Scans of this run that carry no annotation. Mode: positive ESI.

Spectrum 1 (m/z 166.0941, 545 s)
87.0469:999 94.0661:977 124.0858:943 148.0810:393

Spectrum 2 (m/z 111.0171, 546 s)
98.0998:333 98.9590:999

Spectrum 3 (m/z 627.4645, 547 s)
135.0419:76 152.0959:117 190.9009:151 241.9599:113 308.8219:129 312.2917:63 350.1894:70 371.1063:90 451.3479:77 466.9280:68 491.7046:60 550.6917:73 624.5598:92 627.4725:999

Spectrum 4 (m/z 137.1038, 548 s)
119.0593:999

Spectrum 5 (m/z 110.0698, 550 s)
99.5131:635 104.5645:75 108.5154:726 110.0717:999

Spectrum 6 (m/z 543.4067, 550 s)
87.0547:593 107.9649:664 174.0515:838 226.9492:999 242.1082:342 276.1601:496 290.9714:445 310.1519:799 323.2261:419 342.8520:748 407.2822:425 480.7980:683 521.6121:342 541.2242:406

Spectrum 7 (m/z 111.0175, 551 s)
97.0118:999

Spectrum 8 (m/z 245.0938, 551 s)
107.9650:339 124.0841:222 133.1078:392 186.9935:279 198.9915:445 217.1680:275 224.0038:426 245.0947:999

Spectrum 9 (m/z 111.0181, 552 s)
106.0148:999

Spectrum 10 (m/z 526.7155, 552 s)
158.9828:115 190.9007:999 190.9574:164 193.1017:131 208.9131:107 228.9533:212 242.8532:160 323.1601:87 359.3142:89 361.8119:129 385.1930:125 414.7671:119 497.2775:160 523.4565:152

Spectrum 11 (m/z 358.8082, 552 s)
134.0192:445 163.0737:506 184.8826:233 190.8983:999 191.8934:387 215.0771:229 316.8884:282 341.2299:365 343.9045:233 357.2235:524

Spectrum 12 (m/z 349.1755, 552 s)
95.0834:677 162.8983:999 278.9830:591 325.9516:526 347.0715:515

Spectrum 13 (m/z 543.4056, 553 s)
107.9676:650 190.9045:829 204.9874:697 206.0909:565 206.8711:952 218.0840:631 254.0957:848 265.8398:660 276.9695:537 370.8188:726 376.8735:565 419.3656:999 460.7022:612 480.7440:603

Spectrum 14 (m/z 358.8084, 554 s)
139.0416:94 190.9027:999 191.8989:130 203.9802:47 208.9089:235 242.8525:94 290.9675:114 296.8957:139 299.2756:114 337.9549:86 340.8610:222 357.1862:200 357.3065:130

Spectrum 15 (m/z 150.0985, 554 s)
109.0735:999

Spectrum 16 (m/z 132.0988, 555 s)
86.0946:623 86.1083:369 98.9641:235 99.9464:212 101.0126:349 132.1004:999

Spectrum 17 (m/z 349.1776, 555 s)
80.9507:121 182.0066:135 259.1471:153 285.0878:23 349.1795:999

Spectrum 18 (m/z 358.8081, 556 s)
185.8854:204 190.0925:279 190.9028:999 191.1511:58 191.9189:141 192.9173:229 208.9200:447 297.9465:108 313.0062:177 313.1964:215 313.9448:179 356.2781:185 357.1886:221

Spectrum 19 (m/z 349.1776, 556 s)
161.1888:159 163.9064:999 170.0311:813 224.9825:336 280.9918:857 288.1996:460 322.9346:778 347.1660:442

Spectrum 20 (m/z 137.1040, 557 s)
110.0668:599 117.9548:724 118.0691:999

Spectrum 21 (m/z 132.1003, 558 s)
87.0980:267 99.5130:999 100.5061:41 109.5149:670 116.9775:434 117.5202:397 132.0996:695

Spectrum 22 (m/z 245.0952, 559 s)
160.1225:44 228.1974:179 245.0939:999

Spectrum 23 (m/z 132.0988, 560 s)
86.0934:118 99.5132:716 108.5161:563 109.5186:263 109.5568:228 128.9643:253 132.1001:999

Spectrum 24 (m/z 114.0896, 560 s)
97.0141:251 114.0897:999

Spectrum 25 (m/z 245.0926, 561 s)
90.9788:153 107.9644:157 200.1018:163 245.0951:999

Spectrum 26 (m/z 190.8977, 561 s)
133.0719:999

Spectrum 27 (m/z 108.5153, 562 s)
108.0834:486 108.5144:999

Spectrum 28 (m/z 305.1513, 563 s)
138.9137:323 170.0282:447 208.9106:558 238.9055:999 248.8995:458 255.9076:406 281.1256:247

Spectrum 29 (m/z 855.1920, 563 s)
124.0818:551 188.1252:626 221.0874:388 223.0657:602 224.0625:541 295.2603:388 298.0751:528 344.0081:383 355.0711:999 356.0648:406 371.0965:850 398.7402:378 447.1104:490 521.1574:415

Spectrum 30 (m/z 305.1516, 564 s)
90.9756:999 173.8730:560 236.0496:637 238.9020:775 243.8831:577 250.9619:310 254.9264:224 262.8974:766 264.9082:982 283.8929:465

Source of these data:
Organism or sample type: Homo sapiens
MS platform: maXis
Material: facial skin swab
Clinical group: healthy
Method: C18 reverse phase, ESI positive, maXis
Extract: ethanol-water 1:1
Study: Shiseido skin samples
Repository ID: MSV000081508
